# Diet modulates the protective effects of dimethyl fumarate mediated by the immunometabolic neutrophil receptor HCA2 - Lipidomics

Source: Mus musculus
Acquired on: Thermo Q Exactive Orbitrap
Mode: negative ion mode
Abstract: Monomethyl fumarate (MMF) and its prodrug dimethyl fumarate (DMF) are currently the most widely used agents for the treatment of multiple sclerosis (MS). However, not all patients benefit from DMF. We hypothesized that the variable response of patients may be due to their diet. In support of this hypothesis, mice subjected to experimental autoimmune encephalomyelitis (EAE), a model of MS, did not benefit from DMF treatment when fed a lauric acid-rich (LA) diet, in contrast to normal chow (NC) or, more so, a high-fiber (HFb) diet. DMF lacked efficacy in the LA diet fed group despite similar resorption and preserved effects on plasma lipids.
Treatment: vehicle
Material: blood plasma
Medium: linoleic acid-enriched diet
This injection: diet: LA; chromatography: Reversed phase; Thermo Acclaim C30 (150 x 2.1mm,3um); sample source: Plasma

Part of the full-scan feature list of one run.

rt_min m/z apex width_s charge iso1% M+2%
9.09 1574.136 1.7e6 14 1 98 -
9.09 2385.660 1.3e6 14 1 152 -
9.09 792.529 1.3e6 15 1 59 70
9.15 859.534 5.4e7 15 1 47 15
9.15 1586.135 3.2e7 19 1 90 48
9.15 885.550 2.6e7 12 1 55 17
9.15 688.492 1.1e7 15 - - -
9.15 909.550 1.1e7 12 - - -
9.15 2343.686 8.6e6 18 1 138 101
9.15 798.530 5.6e6 15 1 47 -
9.15 830.535 5.5e6 11 - - -
9.15 804.522 5.1e6 22 1 56 -
9.15 773.536 4.9e6 15 1 52 -
9.15 662.477 2.6e6 11 - - -
9.15 911.558 2.0e6 12 - - -
9.22 828.577 2.1e8 19 - - -
9.22 738.509 1.5e8 16 1 46 12
9.22 830.583 3.0e7 19 - - -
9.22 768.556 2.7e7 19 1 43 -
9.22 822.530 1.0e7 16 1 49 16
9.22 1612.147 9.8e6 29 1 100 51
9.22 2369.697 3.4e6 26 1 149 -
9.22 1496.069 2.7e6 12 1 88 45
9.22 806.496 2.3e6 15 1 46 -
9.28 600.521 3.7e6 11 1 33 -
9.28 554.515 3.7e6 15 1 42 -
9.28 814.561 2.4e6 19 1 39 -
9.28 1654.125 2.3e6 22 1 102 50
9.28 1522.084 2.1e6 15 1 95 57
9.35 764.524 2.4e7 18 1 48 -
9.35 1680.139 1.6e6 29 1 98 53
9.35 1619.107 1.6e6 15 1 94 -
9.35 1548.100 1.4e6 18 1 102 54
9.35 1593.092 1.2e6 15 1 74 -
9.35 864.576 1.2e6 26 - - -
9.40 835.534 2.8e7 18 1 49 13
9.40 780.520 2.8e6 18 1 46 -
9.40 832.511 1.3e6 14 - - -
9.47 1555.165 3.4e6 10 1 87 -
9.47 840.576 2.7e6 18 1 51 -
